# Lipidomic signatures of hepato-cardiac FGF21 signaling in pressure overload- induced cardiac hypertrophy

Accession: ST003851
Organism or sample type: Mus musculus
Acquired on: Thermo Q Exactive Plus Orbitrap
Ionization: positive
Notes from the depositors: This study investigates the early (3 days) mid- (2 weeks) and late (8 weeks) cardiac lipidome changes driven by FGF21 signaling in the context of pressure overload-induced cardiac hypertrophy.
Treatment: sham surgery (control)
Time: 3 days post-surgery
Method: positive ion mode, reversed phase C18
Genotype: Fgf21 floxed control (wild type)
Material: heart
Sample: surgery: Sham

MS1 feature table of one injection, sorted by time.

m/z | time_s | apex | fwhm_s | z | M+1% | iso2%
827.5749 | 716 | 2.3e5 | 32 | 1 | 28 | -
921.7250 | 716 | 1.5e5 | 29 | 1 | 57 | -
797.5859 | 717 | 1.5e6 | 12 | 1 | 25 | 4
548.5398 | 717 | 1.0e6 | 10 | 1 | 36 | 6
588.5321 | 717 | 2.3e5 | 12 | 1 | 46 | -
653.6556 | 717 | 1.6e5 | 11 | 1 | 49 | -
195.1224 | 717 | 1.6e5 | 5 | - | - | -
667.6708 | 717 | 1.4e5 | 10 | 1 | 47 | -
868.5566 | 717 | 8.0e4 | 49 | - | - | -
566.5504 | 718 | 1.6e6 | 11 | 1 | 41 | 7
686.5717 | 718 | 9.3e5 | 12 | 1 | 46 | 11
818.5651 | 718 | 2.1e5 | 14 | 1 | 54 | -
691.5272 | 718 | 1.4e5 | 12 | 1 | 54 | -
610.5879 | 718 | 1.3e5 | 10 | 1 | 37 | -
770.5703 | 719 | 2.7e5 | 13 | - | - | -
846.6001 | 719 | 1.7e5 | 13 | 1 | 60 | -
624.6035 | 719 | 1.6e5 | 9 | 1 | 39 | -
714.6029 | 719 | 1.1e5 | 11 | 1 | 60 | -
723.5110 | 720 | 8.3e4 | 19 | - | - | -
195.1225 | 721 | 1.4e5 | 6 | - | - | -
771.5736 | 721 | 1.3e5 | 14 | - | - | -
842.5665 | 722 | 4.4e5 | 13 | 1 | 54 | 14
751.8430 | 722 | 1.2e5 | 24 | 3 | 136 | -
895.5756 | 724 | 2.1e5 | 31 | 1 | 48 | -
861.6175 | 725 | 1.1e5 | 18 | - | - | -
864.5489 | 725 | 8.3e4 | 13 | 1 | 70 | -
575.5036 | 727 | 9.4e4 | 12 | - | - | -
610.5412 | 727 | 1.6e6 | 10 | 1 | 38 | 7
313.2733 | 727 | 1.9e5 | 14 | - | - | -
615.4962 | 728 | 1.3e6 | 9 | 1 | 43 | 9
860.6139 | 728 | 2.0e5 | 18 | - | - | -
195.1226 | 728 | 1.5e5 | 19 | - | - | -
638.5722 | 728 | 1.5e5 | 13 | 1 | 51 | -
564.3842 | 728 | 8.8e4 | 22 | - | - | -
631.4700 | 729 | 3.2e5 | 9 | 1 | 37 | -
652.5877 | 730 | 9.6e4 | 9 | - | - | -
352.2325 | 731 | 1.1e5 | 89 | - | - | -
743.5397 | 734 | 1.4e5 | 13 | - | - | -
886.6295 | 734 | 8.6e4 | 24 | 1 | 60 | -
720.5548 | 735 | 2.0e6 | 13 | 1 | 43 | 10
730.5753 | 735 | 1.2e6 | 14 | 1 | 43 | 10
872.6850 | 735 | 1.8e5 | 16 | - | - | -
764.5201 | 735 | 7.9e4 | 17 | - | - | -
864.6475 | 737 | 1.1e6 | 22 | 1 | 57 | 16
804.5906 | 737 | 2.9e5 | 14 | 1 | 55 | -
742.5363 | 737 | 2.7e5 | 14 | - | - | -
921.5918 | 737 | 8.0e4 | 33 | - | - | -
836.6141 | 738 | 9.1e5 | 35 | 1 | 48 | -
873.6884 | 738 | 9.1e4 | 18 | - | - | -
823.6060 | 739 | 8.0e4 | 17 | - | - | -
822.6004 | 739 | 7.5e4 | 13 | - | - | -
778.5755 | 743 | 1.3e6 | 16 | 1 | 47 | 10
800.5569 | 745 | 1.9e5 | 18 | 1 | 53 | -
657.4857 | 747 | 5.2e5 | 11 | 1 | 43 | -
792.5908 | 747 | 1.5e5 | 18 | 1 | 54 | -
337.2731 | 747 | 1.4e5 | 13 | - | - | -
601.5194 | 747 | 1.2e5 | 11 | 1 | 50 | -
619.5299 | 747 | 1.2e5 | 10 | 1 | 43 | -
664.5876 | 748 | 3.6e5 | 11 | 1 | 39 | -
195.1226 | 748 | 1.5e5 | 12 | - | - | -
339.2889 | 748 | 1.5e5 | 13 | - | - | -
720.6502 | 748 | 1.4e5 | 12 | 1 | 51 | -
796.6386 | 748 | 1.3e5 | 18 | - | - | -
679.6715 | 749 | 4.1e5 | 9 | 1 | 45 | -
756.6354 | 749 | 2.7e5 | 11 | 1 | 48 | -
678.6033 | 749 | 2.3e5 | 11 | 1 | 45 | -
738.6242 | 749 | 8.1e4 | 11 | - | - | -
574.5562 | 749 | 2.0e6 | 11 | 1 | 42 | 8
693.6871 | 749 | 3.3e5 | 10 | 1 | 45 | -
778.6164 | 749 | 2.8e5 | 10 | 1 | 45 | 16
162.0759 | 749 | 1.9e5 | 218 | - | - | -
651.6402 | 749 | 1.4e5 | 10 | 1 | 49 | -
614.5487 | 750 | 1.0e6 | 9 | 1 | 37 | 8
650.6197 | 750 | 6.1e5 | 11 | 1 | 42 | 9
636.6038 | 750 | 4.7e5 | 11 | 1 | 42 | 12
795.6354 | 750 | 3.0e5 | 17 | - | - | -
763.6604 | 750 | 8.7e4 | 17 | - | - | -
755.5787 | 751 | 2.4e5 | 16 | 1 | 22 | -
761.6540 | 753 | 7.1e5 | 17 | 1 | 46 | -
754.5752 | 753 | 5.1e5 | 16 | - | - | -
808.5860 | 753 | 4.8e5 | 15 | 1 | 48 | -
783.6361 | 754 | 1.0e5 | 15 | 1 | 48 | -
624.2368 | 756 | 6.0e5 | 9 | 1 | 48 | 29
791.5371 | 758 | 1.3e5 | 17 | - | - | -
605.5508 | 759 | 1.1e5 | 17 | 1 | 45 | -
768.5521 | 759 | 1.1e6 | 16 | 1 | 43 | 11
785.5901 | 759 | 7.5e4 | 53 | - | - | -
790.5340 | 760 | 2.8e5 | 17 | - | - | -
660.5568 | 760 | 1.5e5 | 12 | 1 | 43 | -
833.6741 | 760 | 8.6e4 | 17 | - | - | -
847.6407 | 760 | 8.0e4 | 20 | - | - | -
665.5118 | 761 | 8.5e4 | 12 | - | - | -
239.2245 | 762 | 9.6e4 | 68 | - | - | -
473.2645 | 763 | 1.6e5 | 83 | - | - | -
846.6366 | 763 | 1.3e5 | 34 | - | - | -
885.6718 | 763 | 7.5e4 | 22 | 1 | 58 | -
700.5641 | 765 | 1.0e5 | 19 | 1 | 45 | -
211.1934 | 767 | 1.7e5 | 77 | - | - | -
774.5916 | 767 | 8.9e4 | 14 | - | - | -
225.2089 | 768 | 2.0e5 | 67 | - | - | -
767.5788 | 768 | 1.1e5 | 16 | - | - | -
1359.8495 | 769 | 1.3e5 | 14 | 1 | 72 | 36
178.1588 | 776 | 1.4e5 | 261 | - | - | -
818.5676 | 777 | 2.4e5 | 13 | 1 | 54 | -
195.1226 | 777 | 1.7e5 | 126 | - | - | -
833.6052 | 777 | 1.1e5 | 11 | - | - | -
796.5855 | 778 | 1.8e6 | 13 | 1 | 48 | -
856.6810 | 778 | 4.4e5 | 10 | 1 | 61 | 19
592.5665 | 778 | 4.0e5 | 10 | 1 | 41 | -
869.6764 | 778 | 3.4e5 | 10 | 1 | 54 | 17
793.6126 | 778 | 3.4e5 | 10 | 1 | 53 | -
574.5558 | 778 | 2.3e5 | 9 | 1 | 46 | -
898.7281 | 778 | 2.2e5 | 11 | 1 | 70 | -
855.6606 | 778 | 2.1e5 | 10 | 1 | 63 | 28
1333.8328 | 778 | 1.8e5 | 9 | 1 | 72 | 34
1311.8512 | 778 | 9.7e4 | 8 | 1 | 84 | -
880.6129 | 778 | 8.8e4 | 12 | 1 | 47 | -
870.6967 | 779 | 3.3e5 | 10 | 1 | 61 | -
828.6499 | 779 | 3.1e5 | 9 | - | - | -
912.7436 | 779 | 1.6e5 | 11 | 1 | 60 | -
636.5564 | 779 | 1.4e5 | 18 | - | - | -
853.6761 | 780 | 1.8e5 | 11 | 1 | 43 | -
460.2687 | 780 | 1.5e5 | 89 | 1 | 32 | -
831.6945 | 782 | 1.9e6 | 10 | 1 | 54 | 14
876.6472 | 782 | 4.6e5 | 13 | 1 | 49 | 13
822.6008 | 782 | 3.2e5 | 13 | 1 | 59 | -
792.5903 | 782 | 2.4e5 | 23 | 1 | 44 | -
696.6498 | 782 | 1.8e5 | 14 | 1 | 48 | -
644.5977 | 782 | 9.4e4 | 5 | - | - | -
902.6631 | 782 | 9.3e4 | 12 | - | - | -
813.6841 | 783 | 4.7e5 | 13 | 1 | 47 | 14
354.2844 | 783 | 3.3e5 | 217 | - | - | -
613.6784 | 783 | 1.7e5 | 11 | - | - | -
817.9019 | 783 | 1.5e5 | 7 | - | - | -
370.2582 | 783 | 7.8e4 | 113 | - | - | -
805.6790 | 784 | 1.2e6 | 9 | 1 | 52 | 12
794.5673 | 784 | 2.3e5 | 11 | 1 | 52 | -
787.6684 | 784 | 8.3e4 | 7 | - | - | -
806.6425 | 784 | 8.1e4 | 18 | - | - | -
623.6196 | 785 | 2.7e5 | 21 | 1 | 35 | -
1209.7318 | 785 | 1.7e5 | 7 | - | - | -
756.5914 | 785 | 1.3e5 | 7 | 1 | 55 | -
167.1541 | 787 | 1.2e6 | 317 | - | - | -
746.6061 | 787 | 9.1e5 | 15 | 1 | 44 | -
662.5719 | 787 | 7.7e5 | 8 | 1 | 42 | -
599.5031 | 787 | 5.9e5 | 10 | 1 | 36 | -
844.6441 | 787 | 5.3e5 | 10 | 1 | 60 | -
798.6018 | 787 | 4.8e5 | 14 | 1 | 54 | 25
1204.7768 | 787 | 3.3e5 | 12 | 1 | 60 | 31
610.6243 | 787 | 3.0e5 | 25 | 1 | 43 | -
1187.7498 | 787 | 2.9e5 | 14 | 1 | 75 | 27
872.6809 | 787 | 2.7e5 | 12 | 1 | 61 | -
863.6341 | 787 | 1.1e5 | 21 | - | - | -
820.5835 | 787 | 9.3e4 | 12 | - | - | -
562.4031 | 787 | 9.3e4 | 17 | - | - | -
722.5101 | 787 | 8.9e4 | 23 | - | - | -
330.2634 | 787 | 8.8e4 | 228 | - | - | -
458.3471 | 787 | 7.8e4 | 25 | - | - | -
769.5583 | 787 | 7.5e4 | 22 | - | - | -
772.5865 | 789 | 1.9e6 | 14 | 1 | 42 | -
565.5665 | 789 | 1.6e6 | 17 | 1 | 36 | 7
848.6518 | 789 | 1.5e6 | 10 | 1 | 54 | -
762.6018 | 789 | 1.1e6 | 20 | 1 | 47 | 12
874.6675 | 789 | 1.0e6 | 10 | 1 | 51 | 16
825.6833 | 789 | 6.3e5 | 8 | 1 | 52 | -
742.5748 | 789 | 4.9e5 | 8 | - | - | -
482.4047 | 789 | 2.7e5 | 26 | 1 | 34 | -
526.4311 | 789 | 2.3e5 | 36 | 1 | 27 | -
570.4573 | 789 | 2.0e5 | 26 | - | - | -
424.3628 | 789 | 2.0e5 | 40 | - | - | -
614.4839 | 789 | 1.4e5 | 130 | - | - | -
512.4155 | 789 | 1.4e5 | 153 | - | - | -
812.6712 | 789 | 1.3e5 | 17 | - | - | -
768.5907 | 789 | 1.3e5 | 14 | - | - | -
556.4419 | 789 | 1.2e5 | 65 | - | - | -
185.9833 | 789 | 1.1e5 | 98 | - | - | -
546.4000 | 789 | 1.1e5 | 108 | - | - | -
434.2745 | 789 | 9.5e4 | 86 | - | - | -
785.5891 | 789 | 8.9e4 | 25 | - | - | -
628.4992 | 789 | 8.9e4 | 12 | - | - | -
330.2272 | 789 | 7.9e4 | 78 | - | - | -
609.6039 | 789 | 7.8e4 | 14 | - | - | -
840.6471 | 791 | 1.8e6 | 17 | 1 | 59 | 18
772.6220 | 791 | 1.8e6 | 8 | - | - | -
806.5697 | 791 | 1.5e6 | 34 | 1 | 55 | 13
666.6870 | 791 | 1.2e6 | 12 | 1 | 41 | 10
810.5998 | 791 | 1.2e6 | 23 | 1 | 46 | 17
864.6468 | 791 | 1.1e6 | 8 | 1 | 49 | -
759.6380 | 791 | 1.1e6 | 23 | 1 | 44 | 7
826.5710 | 791 | 1.1e6 | 10 | 1 | 54 | -
786.6012 | 791 | 1.0e6 | 25 | 1 | 52 | -
891.6939 | 791 | 7.7e5 | 6 | - | - | -
758.5700 | 791 | 5.8e5 | 33 | 1 | 51 | -
860.6845 | 791 | 5.1e5 | 8 | - | - | -
818.6408 | 791 | 4.0e5 | 12 | 1 | 50 | -
782.5700 | 791 | 3.7e5 | 33 | 1 | 52 | -
846.6690 | 791 | 2.7e5 | 15 | 1 | 38 | -
438.3783 | 791 | 2.7e5 | 28 | 1 | 30 | -
790.5745 | 791 | 2.5e5 | 25 | 1 | 43 | -
794.6063 | 791 | 1.9e5 | 10 | - | - | -
487.5061 | 791 | 1.8e5 | 23 | - | - | -
468.3892 | 791 | 1.7e5 | 86 | - | - | -
756.6259 | 791 | 1.6e5 | 18 | - | - | -
496.4202 | 791 | 1.5e5 | 41 | - | - | -
720.5904 | 791 | 1.5e5 | 23 | - | - | -
864.6247 | 791 | 1.4e5 | 14 | - | - | -
540.4468 | 791 | 1.3e5 | 33 | - | - | -
394.3522 | 791 | 1.2e5 | 115 | - | - | -
584.4731 | 791 | 1.1e5 | 28 | - | - | -
408.3678 | 791 | 9.9e4 | 50 | - | - | -
892.6521 | 791 | 9.2e4 | 15 | - | - | -
380.3363 | 791 | 8.6e4 | 19 | - | - | -
372.3465 | 791 | 8.4e4 | 30 | - | - | -
298.3463 | 791 | 8.0e4 | 101 | - | - | -
822.6352 | 793 | 2.4e5 | 8 | - | - | -
452.3939 | 793 | 1.6e5 | 28 | - | - | -
764.5240 | 793 | 8.3e4 | 24 | - | - | -
422.2745 | 793 | 8.2e4 | 86 | - | - | -
612.5927 | 795 | 1.3e6 | 6 | 1 | 42 | -
866.6629 | 795 | 5.7e5 | 23 | - | - | -
821.6496 | 795 | 4.8e5 | 12 | 1 | 49 | -
792.5536 | 795 | 3.6e5 | 27 | - | - | -
824.6139 | 795 | 3.0e5 | 18 | - | - | -
568.5663 | 795 | 2.8e5 | 8 | - | - | -
852.6476 | 795 | 2.8e5 | 29 | 1 | 47 | -
770.6043 | 795 | 1.4e5 | 12 | - | - | -
459.4747 | 795 | 1.0e5 | 33 | - | - | -
734.5697 | 798 | 5.9e5 | 24 | 1 | 48 | -
341.3044 | 798 | 3.8e5 | 8 | - | - | -
430.3885 | 798 | 1.9e5 | 23 | - | - | -
714.5837 | 798 | 1.7e5 | 24 | - | - | -
878.6631 | 798 | 1.6e5 | 16 | - | - | -
836.5430 | 798 | 1.1e5 | 46 | - | - | -
748.5274 | 798 | 8.3e4 | 25 | - | - | -
504.3526 | 798 | 8.2e4 | 25 | - | - | -
460.2901 | 798 | 7.7e4 | 92 | - | - | -
448.3266 | 798 | 7.5e4 | 83 | - | - | -
368.4244 | 800 | 7.1e5 | 107 | 1 | 28 | -
822.6003 | 800 | 5.3e5 | 6 | - | - | -
770.6509 | 800 | 4.3e5 | 10 | - | - | -
378.2481 | 800 | 1.4e5 | 88 | - | - | -
396.4557 | 800 | 1.3e5 | 27 | - | - | -
501.4079 | 800 | 1.2e5 | 21 | - | - | -
376.2325 | 800 | 1.2e5 | 89 | - | - | -
366.2481 | 800 | 1.1e5 | 87 | - | - | -
416.3729 | 800 | 1.1e5 | 30 | - | - | -
856.5823 | 800 | 1.0e5 | 26 | - | - | -
778.5541 | 800 | 1.0e5 | 8 | - | - | -
420.2952 | 800 | 1.0e5 | 84 | - | - | -
416.2639 | 800 | 7.8e4 | 82 | - | - | -
588.5716 | 801 | 1.9e6 | 8 | - | - | -
760.5858 | 801 | 1.7e6 | 20 | 1 | 42 | -
828.6467 | 801 | 1.5e6 | 13 | 1 | 50 | 14
802.6760 | 801 | 8.2e5 | 6 | - | - | -
775.6691 | 801 | 7.6e5 | 6 | - | - | -
391.2834 | 801 | 4.4e5 | 27 | 1 | 25 | -
371.3148 | 801 | 3.9e5 | 27 | 1 | 26 | -
854.6630 | 801 | 3.0e5 | 7 | 1 | 54 | -
478.3886 | 801 | 2.7e5 | 18 | 1 | 30 | -
798.6363 | 801 | 2.1e5 | 11 | - | - | -
830.5686 | 801 | 1.9e5 | 34 | 1 | 59 | -
793.5571 | 801 | 1.9e5 | 41 | - | - | -
450.3572 | 801 | 1.5e5 | 29 | - | - | -
492.4041 | 801 | 1.3e5 | 22 | - | - | -
515.4237 | 801 | 1.3e5 | 23 | - | - | -
832.5836 | 801 | 1.0e5 | 34 | - | - | -
458.4198 | 801 | 9.1e4 | 23 | - | - | -
807.6092 | 803 | 1.7e6 | 11 | 1 | 25 | -
718.6107 | 803 | 1.7e6 | 9 | 1 | 37 | 15
824.6511 | 803 | 9.5e5 | 9 | 1 | 62 | -
850.6675 | 803 | 8.6e5 | 7 | 1 | 64 | -
778.5903 | 803 | 5.2e5 | 46 | 1 | 61 | -
876.6832 | 803 | 3.2e5 | 7 | - | - | -
776.5953 | 803 | 2.6e5 | 11 | - | - | -
864.6217 | 803 | 1.5e5 | 12 | - | - | -
794.6425 | 803 | 1.3e5 | 20 | - | - | -
514.5342 | 805 | 6.9e5 | 33 | 1 | 36 | -
795.6280 | 805 | 6.0e5 | 15 | - | - | -
744.6268 | 805 | 4.1e5 | 13 | - | - | -
313.2729 | 805 | 3.4e5 | 10 | - | - | -
297.2418 | 805 | 9.6e4 | 31 | - | - | -
267.1587 | 805 | 9.3e4 | 99 | - | - | -
845.7203 | 807 | 1.2e6 | 8 | 1 | 45 | -
819.6926 | 807 | 1.1e6 | 8 | 1 | 40 | -
732.5906 | 807 | 9.8e5 | 8 | 1 | 49 | -
825.6218 | 807 | 3.5e5 | 12 | 1 | 38 | -
630.6179 | 807 | 1.5e5 | 12 | - | - | -
899.7309 | 807 | 1.5e5 | 12 | - | - | -
170.0962 | 807 | 8.2e4 | 76 | - | - | -
600.4682 | 807 | 8.2e4 | 44 | - | - | -
874.7000 | 809 | 1.9e6 | 12 | 1 | 49 | -
688.5876 | 809 | 1.8e6 | 6 | - | - | -
341.3043 | 809 | 1.6e6 | 8 | - | - | -
800.6515 | 809 | 1.2e6 | 10 | 1 | 63 | -
339.2886 | 809 | 5.0e5 | 12 | - | - | -
848.6846 | 809 | 4.3e5 | 8 | - | - | -
338.3409 | 809 | 3.7e5 | 35 | - | - | -
604.6024 | 809 | 3.2e5 | 10 | 1 | 48 | -
1189.7655 | 809 | 1.5e5 | 10 | - | - | -
1206.7920 | 809 | 1.4e5 | 12 | 1 | 62 | -
500.3708 | 809 | 1.3e5 | 118 | - | - | -
782.6073 | 811 | 2.1e6 | 8 | - | - | -
843.6660 | 811 | 1.6e6 | 19 | - | - | -
424.4869 | 811 | 8.6e5 | 34 | 1 | 29 | -
838.6288 | 811 | 7.6e5 | 10 | 1 | 53 | -
808.6225 | 811 | 7.2e5 | 6 | - | - | -
818.6050 | 811 | 2.9e5 | 12 | - | - | -
542.5656 | 811 | 2.6e5 | 35 | 1 | 36 | -
601.5188 | 811 | 2.0e5 | 12 | - | - | -
848.6152 | 813 | 7.8e5 | 8 | - | - | -
745.6259 | 813 | 2.3e5 | 12 | - | - | -
872.6371 | 813 | 9.4e4 | 17 | - | - | -
866.6635 | 815 | 5.8e5 | 10 | 1 | 56 | -
892.6782 | 815 | 5.1e5 | 12 | 1 | 59 | -
846.6209 | 815 | 2.5e5 | 15 | 1 | 43 | -
522.5970 | 815 | 1.0e5 | 48 | - | - | -
211.1327 | 815 | 1.0e5 | 116 | - | - | -
808.5829 | 815 | 9.2e4 | 29 | - | - | -
748.5861 | 817 | 1.9e6 | 8 | - | - | -
758.6065 | 817 | 1.6e6 | 6 | 1 | 44 | -
669.5428 | 817 | 3.7e5 | 11 | - | - | -
337.2730 | 817 | 3.0e5 | 13 | - | - | -
626.6084 | 817 | 2.6e5 | 6 | - | - | -
638.6085 | 817 | 2.0e5 | 34 | 1 | 45 | -
762.6373 | 817 | 1.3e5 | 11 | - | - | -
868.6785 | 819 | 1.4e6 | 11 | 1 | 52 | 17
746.6087 | 819 | 1.3e6 | 9 | 1 | 57 | -
171.1854 | 819 | 7.9e5 | 83 | - | - | -
800.6171 | 819 | 7.7e5 | 6 | - | - | -
744.5913 | 819 | 1.7e5 | 9 | - | - | -
756.6358 | 819 | 1.7e5 | 13 | - | - | -
185.9833 | 819 | 9.3e4 | 64 | - | - | -
790.6887 | 821 | 2.0e6 | 7 | 1 | 22 | -
721.7185 | 821 | 2.0e6 | 9 | - | - | -
816.7029 | 821 | 1.7e6 | 7 | - | - | -
678.6511 | 821 | 1.7e6 | 9 | - | - | -
642.5803 | 821 | 1.3e6 | 9 | - | - | -
850.6308 | 821 | 5.4e5 | 11 | 1 | 59 | -
844.6691 | 821 | 4.0e5 | 17 | - | - | -
611.6282 | 821 | 9.3e4 | 50 | - | - | -
909.7074 | 823 | 7.2e5 | 7 | 1 | 66 | 20
709.5152 | 823 | 4.7e5 | 37 | 1 | 23 | -
904.6786 | 823 | 4.7e5 | 5 | 1 | 62 | -
825.6196 | 823 | 4.2e5 | 11 | 1 | 55 | 27
706.6345 | 823 | 2.6e5 | 11 | - | - | -
728.5972 | 823 | 1.8e5 | 13 | 1 | 51 | -
473.2645 | 823 | 1.8e5 | 67 | 1 | 33 | -
692.6191 | 823 | 1.6e5 | 11 | - | - | -
582.5931 | 823 | 1.1e5 | 65 | - | - | -
732.6266 | 824 | 1.7e5 | 16 | 1 | 52 | -
690.6037 | 824 | 1.3e5 | 7 | - | - | -
900.7165 | 824 | 1.0e5 | 5 | - | - | -
668.6187 | 824 | 8.7e4 | 44 | - | - | -
696.6501 | 824 | 7.6e4 | 37 | - | - | -
184.0731 | 826 | 1.2e6 | 8 | - | - | -
859.7377 | 826 | 4.9e5 | 6 | 1 | 62 | -
707.4912 | 826 | 1.8e5 | 39 | 1 | 43 | -
892.6542 | 826 | 9.6e4 | 6 | - | - | -
820.6556 | 826 | 9.4e4 | 5 | - | - | -
833.7096 | 826 | 1.5e6 | 6 | 1 | 49 | 14
804.6482 | 826 | 6.1e5 | 8 | 1 | 53 | -
721.5072 | 826 | 4.6e5 | 28 | 1 | 42 | -
639.6595 | 826 | 2.6e5 | 43 | - | - | -
858.6371 | 826 | 2.6e5 | 3 | - | - | -
902.6994 | 826 | 1.5e5 | 7 | 1 | 77 | -
156.1382 | 826 | 1.1e5 | 209 | - | - | -
824.1667 | 826 | 1.1e5 | 5 | - | - | -
830.6628 | 828 | 1.4e6 | 9 | 1 | 49 | 15
694.7189 | 828 | 6.5e5 | 9 | 1 | 43 | 12
651.6511 | 828 | 2.8e5 | 8 | 1 | 36 | -
694.4961 | 828 | 2.2e5 | 32 | - | - | -
876.6849 | 828 | 1.5e5 | 6 | - | - | -
894.6940 | 828 | 1.3e5 | 6 | - | - | -
840.6450 | 828 | 1.3e5 | 8 | - | - | -
680.7032 | 829 | 1.2e6 | 9 | 1 | 45 | 10
593.5982 | 829 | 9.9e5 | 9 | 1 | 40 | -
832.6214 | 829 | 5.9e5 | 5 | 1 | 55 | -
808.6215 | 829 | 5.1e5 | 5 | 1 | 46 | -
862.6313 | 829 | 3.1e5 | 5 | 1 | 51 | -
708.5118 | 830 | 9.4e5 | 37 | - | - | -
512.5035 | 830 | 1.0e5 | 59 | - | - | -
860.6373 | 830 | 9.4e4 | 11 | - | - | -
666.6402 | 831 | 8.6e5 | 4 | 1 | 47 | -
908.6441 | 831 | 1.3e5 | 10 | - | - | -
793.6127 | 831 | 1.2e5 | 14 | - | - | -
665.4603 | 832 | 2.3e5 | 60 | - | - | -
742.6201 | 832 | 1.1e5 | 46 | - | - | -
880.6799 | 832 | 1.1e5 | 6 | - | - | -
213.1904 | 832 | 9.9e4 | 19 | - | - | -
685.4358 | 832 | 9.8e4 | 13 | - | - | -
695.4996 | 832 | 9.3e4 | 50 | - | - | -
695.7036 | 834 | 1.1e6 | 4 | - | - | -
709.7190 | 834 | 1.0e6 | 4 | - | - | -
640.6248 | 834 | 9.6e5 | 7 | 1 | 45 | -
630.5802 | 834 | 8.8e5 | 4 | - | - | -
652.6363 | 834 | 4.9e5 | 4 | - | - | -
180.1381 | 834 | 1.6e5 | 272 | - | - | -
852.6462 | 834 | 9.1e4 | 9 | - | - | -
740.6407 | 834 | 8.7e4 | 7 | - | - | -
798.6824 | 836 | 1.4e6 | 6 | 1 | 48 | -
